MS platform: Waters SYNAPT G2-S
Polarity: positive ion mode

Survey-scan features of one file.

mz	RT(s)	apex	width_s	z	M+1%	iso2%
678.475	1343	9.8e2	11	-	-	-
59.061	1343	7.0e2	3	-	-	-
653.186	1344	4.5e2	2	-	-	-
182.191	1344	4.4e2	4	-	-	-
537.258	1344	7.0e2	2	-	-	-
612.318	1344	5.8e2	2	1	54	-
593.223	1344	4.3e2	6	-	-	-
496.420	1344	5.8e2	11	-	-	-
678.482	1345	6.9e2	7	1	58	-
540.447	1345	6.3e2	3	-	-	-
530.150	1345	4.8e2	13	-	-	-
228.017	1348	4.6e2	5	-	-	-
635.454	1350	6.0e2	7	-	-	-
372.188	1350	4.8e2	6	-	-	-
595.217	1350	6.2e2	11	-	-	-
528.388	1350	6.3e2	2	-	-	-
491.116	1350	6.0e2	2	-	-	-
614.229	1350	7.5e2	10	-	-	-
391.341	1350	6.1e2	6	-	-	-
770.305	1350	4.5e2	2	-	-	-
653.223	1352	7.0e2	2	-	-	-
634.454	1352	5.1e2	4	-	-	-
496.425	1352	4.9e2	1	-	-	-
435.369	1352	4.8e2	4	-	-	-
359.168	1352	4.7e2	3	-	-	-
452.398	1352	4.2e2	3	1	41	-
503.376	1352	4.3e2	3	-	-	-
652.185	1353	8.2e2	11	-	-	-
614.229	1353	6.3e2	10	-	-	-
770.297	1353	6.1e2	2	-	-	-
538.254	1353	4.4e2	2	-	-	-
458.347	1353	8.4e2	10	-	-	-
792.395	1353	6.0e2	4	1	30	-
441.319	1353	7.1e2	5	-	-	-
361.365	1353	5.0e2	5	-	-	-
1112.787	1353	4.5e2	2	-	-	-
748.367	1353	9.2e2	16	-	-	-
397.294	1353	6.6e2	7	-	-	-
593.216	1354	1.0e3	1	-	-	-
414.137	1354	9.1e2	3	-	-	-
475.138	1354	7.3e2	2	-	-	-
88.076	1354	5.0e2	4	-	-	-
640.329	1354	5.3e2	5	-	-	-
851.368	1354	5.2e2	1	-	-	-
1068.756	1355	5.0e2	10	-	-	-
850.368	1355	7.4e2	2	-	-	-
851.359	1355	5.3e2	2	-	-	-
769.297	1356	1.0e3	7	-	-	-
653.219	1356	8.7e2	7	-	-	-
708.230	1356	7.2e2	10	-	-	-
398.165	1356	6.5e2	3	-	-	-
391.342	1356	5.9e2	6	-	-	-
593.224	1356	5.8e2	2	-	-	-
671.197	1356	4.7e2	2	-	-	-
167.019	1356	4.3e2	3	-	-	-
595.217	1356	6.8e2	10	-	-	-
670.195	1356	6.5e2	7	-	-	-
491.113	1357	7.0e2	5	-	-	-
210.991	1357	4.9e2	8	1	24	-
414.138	1357	5.9e2	4	-	-	-
773.297	1357	5.0e2	2	-	-	-
652.188	1357	4.8e2	4	-	-	-
538.253	1357	4.3e2	3	-	-	-
752.478	1358	4.5e2	4	-	-	-
850.369	1359	4.9e2	6	-	-	-
269.223	1360	4.6e2	4	-	-	-
715.336	1361	8.0e2	7	-	-	-
763.387	1361	4.2e2	3	-	-	-
731.360	1361	4.2e2	5	-	-	-
830.272	1362	8.1e2	3	-	-	-
398.165	1362	6.7e2	4	-	-	-
374.196	1362	5.4e2	3	-	-	-
549.318	1362	5.2e2	7	-	-	-
850.363	1363	1.0e3	5	-	-	-
1024.733	1363	6.2e2	6	1	62	-
577.243	1363	4.8e2	2	1	23	-
749.379	1363	6.3e2	1	-	-	-
716.549	1363	7.5e2	4	-	-	-
269.226	1363	1.0e3	4	1	23	-
654.221	1363	5.3e2	6	-	-	-
831.273	1363	4.2e2	1	-	-	-
528.386	1364	4.7e2	5	-	-	-
669.194	1364	1.0e3	10	-	-	-
375.180	1364	8.2e2	12	-	-	-
653.181	1364	6.2e2	2	-	-	-
750.368	1364	5.0e2	1	-	-	-
831.263	1364	5.5e2	2	-	-	-
632.255	1364	5.3e2	3	1	27	-
415.132	1364	4.5e2	1	-	-	-
415.157	1365	7.1e2	5	-	-	-
613.234	1366	7.5e2	2	-	-	-
361.366	1366	7.0e2	1	-	-	-
749.370	1366	7.3e2	11	-	-	-
868.301	1366	5.3e2	5	-	-	-
980.714	1366	4.2e2	2	-	-	-
359.168	1367	5.3e2	4	-	-	-
614.230	1368	5.3e2	5	-	-	-
669.197	1368	7.9e2	2	-	-	-
304.238	1368	7.9e2	2	-	-	-
732.545	1368	5.1e2	4	1	28	-
688.519	1370	6.4e2	5	1	27	-
791.402	1370	8.5e2	3	-	-	-
617.429	1370	5.8e2	2	2	49	-
414.139	1370	7.0e2	4	-	-	-
792.393	1371	4.3e2	3	-	-	-
715.329	1371	9.3e2	5	-	-	-
91.055	1371	4.4e2	2	-	-	-
593.220	1371	6.6e2	2	1	27	-
810.330	1371	5.2e2	1	-	-	-
748.372	1371	7.4e2	2	-	-	-
776.568	1371	5.2e2	5	-	-	-
595.221	1372	5.6e2	2	-	-	-
528.387	1372	4.3e2	5	-	-	-
980.708	1373	5.0e2	7	-	-	-
791.407	1373	4.3e2	1	-	-	-
715.338	1373	7.0e2	5	-	-	-
613.229	1374	7.8e2	5	-	-	-
398.164	1374	5.8e2	7	-	-	-
595.420	1374	5.4e2	6	-	-	-
530.151	1374	5.3e2	4	-	-	-
851.359	1375	4.7e2	4	-	-	-
830.266	1376	1.0e3	4	-	-	-
573.407	1377	5.6e2	4	2	83	-
708.235	1378	4.4e2	1	-	-	-
1084.754	1378	5.9e2	4	-	-	-
228.017	1378	5.6e2	2	-	-	-
182.190	1378	4.8e2	2	-	-	-
967.473	1378	4.7e2	6	-	-	-
792.397	1378	5.6e2	3	1	33	-
210.991	1378	5.0e2	6	-	-	-
551.396	1379	5.1e2	4	-	-	-
688.519	1379	7.6e2	7	-	-	-
715.343	1379	5.3e2	4	-	-	-
652.179	1379	5.1e2	4	-	-	-
415.137	1379	4.6e2	2	-	-	-
529.382	1381	6.5e2	3	2	59	-
300.325	1381	5.3e2	4	-	-	-
1041.734	1381	4.8e2	3	-	-	-
968.476	1382	4.3e2	1	-	-	-
167.019	1382	4.4e2	2	-	-	-
1040.729	1382	8.4e2	5	-	-	-
810.345	1383	6.0e2	1	-	-	-
640.328	1383	5.6e2	9	-	-	-
654.219	1383	4.2e2	4	-	-	-
475.146	1383	4.2e2	2	-	-	-
850.363	1383	9.5e2	4	1	63	-
996.702	1383	8.4e2	3	1	48	22
475.139	1383	6.2e2	2	1	44	-
414.141	1383	6.2e2	1	-	-	-
997.707	1383	5.4e2	3	1	34	-
670.198	1383	4.6e2	2	-	-	-
529.388	1383	5.9e2	2	-	-	-
1024.735	1384	5.6e2	1	-	-	-
715.339	1384	6.4e2	3	-	-	-
398.169	1384	4.3e2	2	-	-	-
592.221	1385	8.7e2	4	-	-	-
326.380	1385	5.1e2	1	-	-	-
868.303	1385	4.4e2	2	-	-	-
640.328	1385	6.2e2	11	-	-	-
507.368	1385	4.2e2	5	-	-	-
375.180	1386	6.9e2	14	-	-	-
670.195	1386	4.8e2	7	-	-	-
851.371	1386	4.4e2	3	-	-	-
631.254	1387	9.4e2	5	-	-	-
952.677	1387	8.9e2	6	1	54	18
584.302	1387	6.8e2	6	-	-	-
324.326	1387	6.3e2	6	-	-	-
334.339	1387	4.6e2	2	-	-	-
631.259	1387	5.3e2	9	-	-	-
654.220	1387	4.3e2	5	1	44	-
427.389	1387	7.3e2	5	-	-	-
239.092	1387	6.5e2	4	-	-	-
468.388	1389	1.0e3	6	1	22	-
538.255	1389	8.1e2	4	-	-	-
398.164	1389	7.9e2	4	-	-	-
228.017	1389	6.8e2	7	-	-	-
632.255	1389	4.6e2	6	-	-	-
359.172	1389	4.6e2	3	-	-	-
653.186	1389	4.5e2	5	-	-	-
339.160	1389	4.4e2	7	-	-	-
210.991	1390	6.1e2	6	-	-	-
770.292	1390	4.7e2	5	-	-	-
831.267	1391	7.7e2	8	-	-	-
908.652	1391	6.9e2	4	-	-	-
1038.746	1391	4.6e2	6	-	-	-
909.322	1392	5.2e2	8	1	74	-
864.624	1393	6.8e2	5	1	65	-
528.399	1393	4.3e2	1	-	-	-
705.434	1393	4.7e2	3	2	89	-
773.299	1394	5.7e2	3	-	-	-
256.299	1395	6.8e2	10	1	26	-
653.224	1395	4.9e2	6	-	-	-
683.422	1395	6.8e2	3	1	50	-
774.301	1395	4.6e2	3	-	-	-
980.708	1395	5.2e2	2	-	-	-
750.372	1395	5.0e2	1	-	-	-
967.471	1396	4.5e2	3	-	-	-
770.298	1397	6.2e2	13	-	-	-
614.229	1397	5.5e2	3	1	57	-
683.924	1397	5.3e2	3	-	-	-
640.329	1397	6.4e2	6	-	-	-
754.325	1397	4.8e2	3	1	58	-
493.351	1397	4.7e2	1	-	-	-
653.184	1397	4.5e2	2	-	-	-
653.218	1397	7.5e2	3	-	-	-
239.091	1397	7.0e2	1	-	-	-
773.300	1397	5.1e2	1	-	-	-
102.091	1397	5.0e2	1	-	-	-
689.289	1397	5.1e2	3	-	-	-
228.232	1397	4.5e2	4	-	-	-
593.217	1398	8.1e2	15	-	-	-
414.138	1398	5.0e2	2	-	-	-
612.315	1398	7.3e2	17	-	-	-
820.597	1398	7.0e2	4	-	-	-
398.165	1398	5.1e2	2	-	-	-
334.338	1398	4.3e2	10	-	-	-
661.408	1398	1.0e3	4	2	99	-
792.391	1398	6.7e2	4	-	-	-
1087.405	1398	4.3e2	8	-	-	-
829.273	1399	8.9e2	3	-	-	-
375.180	1399	7.1e2	22	-	-	-
749.369	1399	6.2e2	11	-	-	-
662.411	1399	4.9e2	3	-	-	-
514.534	1399	4.9e2	13	-	-	-
576.245	1400	9.4e2	10	-	-	-
776.572	1400	7.5e2	7	-	-	-
530.150	1400	5.3e2	3	-	-	-
374.196	1401	5.4e2	3	-	-	-
705.435	1401	4.7e2	4	2	79	-
595.216	1401	6.3e2	14	1	47	25
670.198	1401	5.0e2	5	-	-	-
640.400	1401	4.8e2	5	-	-	-
910.328	1401	4.5e2	10	-	-	-
709.237	1401	4.5e2	8	-	-	-
732.543	1403	8.7e2	5	1	54	-
670.194	1403	6.1e2	9	-	-	-
683.419	1404	6.2e2	6	-	-	-
102.091	1404	5.3e2	5	-	-	-
732.549	1404	9.7e2	6	-	-	-
475.139	1404	5.3e2	8	1	44	-
612.321	1404	5.3e2	4	-	-	-
936.686	1404	4.8e2	4	1	63	-
652.187	1404	4.3e2	4	-	-	-
640.331	1405	5.8e2	6	-	-	-
909.324	1405	5.6e2	4	-	-	-
530.150	1405	5.0e2	4	-	-	-
491.111	1405	6.2e2	3	-	-	-
683.923	1405	5.9e2	5	-	-	-
593.337	1405	7.8e2	3	-	-	-
1174.703	1405	6.3e2	5	-	-	-
771.303	1405	4.9e2	4	-	-	-
689.523	1405	4.7e2	3	-	-	-
596.372	1406	5.2e2	5	2	46	-
967.474	1406	5.8e2	2	-	-	-
661.911	1406	8.3e2	5	-	-	-
613.232	1406	7.2e2	3	-	-	-
334.338	1406	5.1e2	2	-	-	-
754.327	1406	4.4e2	2	-	-	-
670.192	1407	5.1e2	3	-	-	-
593.239	1407	4.3e2	1	-	-	-
716.331	1408	5.2e2	4	-	-	-
416.157	1408	5.0e2	2	-	-	-
640.326	1408	4.8e2	3	-	-	-
1082.776	1408	4.6e2	5	1	47	-
200.237	1409	4.9e2	3	-	-	-
994.713	1409	4.9e2	6	-	-	-
436.149	1409	4.4e2	3	-	-	-
593.223	1410	6.5e2	8	-	-	-
632.255	1410	4.2e2	3	-	-	-
645.495	1410	5.9e2	5	-	-	-
1039.752	1410	5.3e2	5	1	54	-
574.358	1410	4.4e2	5	2	46	-
528.386	1410	6.8e2	2	-	-	-
950.698	1410	6.4e2	4	-	-	-
361.365	1410	5.3e2	13	-	-	-
750.366	1410	5.1e2	3	-	-	-
792.396	1411	6.7e2	13	-	-	-
876.656	1411	5.3e2	3	-	-	-
593.209	1412	4.5e2	3	-	-	-
709.231	1412	5.0e2	8	-	-	-
792.400	1412	9.5e2	2	-	-	-
1038.748	1412	8.6e2	13	1	43	-
1130.694	1412	7.7e2	3	1	30	-
773.292	1412	5.1e2	3	1	62	-
225.006	1412	5.0e2	13	-	-	-
670.199	1412	4.5e2	12	-	-	-
671.197	1412	4.3e2	7	-	-	-
651.183	1412	8.0e2	9	-	-	-
640.330	1412	7.2e2	9	-	-	-
910.332	1412	4.3e2	9	-	-	-
339.159	1412	4.2e2	8	-	-	-
850.370	1413	7.1e2	2	-	-	-
654.222	1414	5.1e2	4	-	-	-
286.310	1414	5.1e2	9	-	-	-
228.018	1415	7.0e2	5	-	-	-
288.289	1415	4.2e2	11	-	-	-
994.721	1416	1.0e3	9	-	-	-
529.332	1416	9.4e2	8	2	80	-
612.316	1416	7.8e2	6	1	38	-
832.631	1416	6.1e2	6	-	-	-
1039.755	1416	6.0e2	7	-	-	-
730.359	1416	5.9e2	9	-	-	-
416.159	1416	5.6e2	9	-	-	-
513.416	1416	5.6e2	9	-	-	-
715.345	1416	5.5e2	5	-	-	-
495.388	1416	5.5e2	6	-	-	-
563.151	1416	4.2e2	9	-	-	-
408.338	1420	6.3e2	6	-	-	-
88.076	1420	4.2e2	12	-	-	-
973.505	1421	6.3e2	5	1	46	-
151.096	1422	4.8e2	6	-	-	-
380.336	1422	4.2e2	6	-	-	-
529.832	1423	5.4e2	5	2	36	-
425.367	1423	5.1e2	6	-	-	-
995.726	1423	4.4e2	13	-	-	-
951.701	1424	8.7e2	5	-	-	-
593.224	1424	5.7e2	8	-	-	-
385.378	1424	4.2e2	12	-	-	-
929.480	1425	8.8e2	3	1	50	-
364.315	1425	5.8e2	3	-	-	-
1043.635	1425	5.5e2	5	-	-	-
906.679	1425	5.3e2	1	-	-	-
671.193	1426	5.7e2	4	-	-	-
429.208	1426	5.2e2	6	1	40	-
1128.682	1426	4.5e2	2	-	-	-
999.607	1426	8.0e2	4	-	-	-
929.476	1426	6.6e2	7	-	-	-
348.325	1426	4.6e2	11	-	-	-
613.228	1426	1.0e3	12	-	-	-
552.275	1426	4.3e2	7	-	-	-
669.198	1427	8.0e2	2	-	-	-
538.253	1427	5.7e2	6	-	-	-
788.611	1427	5.3e2	5	-	-	-
286.313	1427	4.2e2	6	-	-	-
867.529	1427	6.7e2	5	1	24	-
909.329	1427	5.9e2	16	-	-	-
653.212	1427	4.6e2	7	-	-	-
1017.530	1427	4.5e2	6	1	67	-
885.446	1428	8.2e2	5	1	64	-
773.299	1428	5.8e2	6	-	-	-
595.217	1428	7.0e2	8	-	-	-
885.457	1428	6.0e2	5	1	87	-
729.159	1428	4.2e2	6	-	-	-
973.507	1430	5.1e2	6	1	59	-
789.611	1431	4.6e2	8	-	-	-
841.427	1431	6.6e2	4	-	-	-
598.486	1431	4.9e2	6	-	-	-
612.310	1431	4.6e2	4	-	-	-
906.668	1432	9.1e2	9	-	-	-
825.451	1432	4.2e2	1	-	-	-
788.606	1433	5.0e2	18	-	-	-
929.484	1433	6.8e2	4	-	-	-
779.481	1433	5.5e2	4	-	-	-
797.405	1433	4.8e2	4	-	-	-
749.375	1433	4.7e2	3	-	-	-
810.342	1434	6.5e2	6	-	-	-
797.397	1434	5.6e2	3	1	54	-
708.230	1435	9.2e2	9	-	-	-
334.337	1435	4.4e2	7	-	-	-
885.447	1436	6.0e2	4	1	84	-
730.357	1436	5.0e2	10	-	-	-
771.304	1436	4.3e2	3	-	-	-
788.614	1436	4.3e2	3	-	-	-
867.531	1436	9.4e2	3	-	-	-
614.230	1436	7.2e2	3	-	-	-
910.326	1436	4.5e2	12	-	-	-
967.474	1436	4.4e2	8	1	95	-
852.358	1436	4.3e2	3	-	-	-
457.274	1437	5.2e2	20	1	30	-
670.196	1437	4.8e2	7	-	-	-
885.454	1437	9.4e2	4	1	54	25
612.316	1437	8.0e2	9	-	-	-
951.696	1437	5.5e2	6	-	-	-
907.674	1437	4.7e2	20	-	-	-
613.226	1439	9.1e2	14	-	-	-
642.514	1439	7.8e2	4	-	-	-
375.182	1439	6.8e2	9	-	-	-
810.328	1439	6.0e2	7	-	-	-
1028.443	1439	5.4e2	5	-	-	-
528.393	1439	5.5e2	4	-	-	-
716.330	1439	5.2e2	3	-	-	-
641.331	1439	4.3e2	2	-	-	-
593.215	1439	9.5e2	15	-	-	-
841.430	1439	7.8e2	3	1	35	-
842.424	1439	5.9e2	2	-	-	-
996.608	1439	4.2e2	3	-	-	-
803.473	1440	5.0e2	2	-	-	-
528.388	1440	1.0e3	5	-	-	-
414.138	1440	5.3e2	4	-	-	-
831.263	1441	8.1e2	11	-	-	-
730.361	1441	4.2e2	4	-	-	-
769.302	1441	9.0e2	8	-	-	-
754.325	1443	4.6e2	6	1	51	-
797.397	1443	4.4e2	5	-	-	-
644.393	1443	1.0e3	5	-	-	-
744.582	1443	7.3e2	9	-	-	-
416.158	1443	6.1e2	8	-	-	-
686.538	1443	4.3e2	6	-	-	-
773.297	1444	6.4e2	11	-	-	-
911.328	1444	4.6e2	10	-	-	-
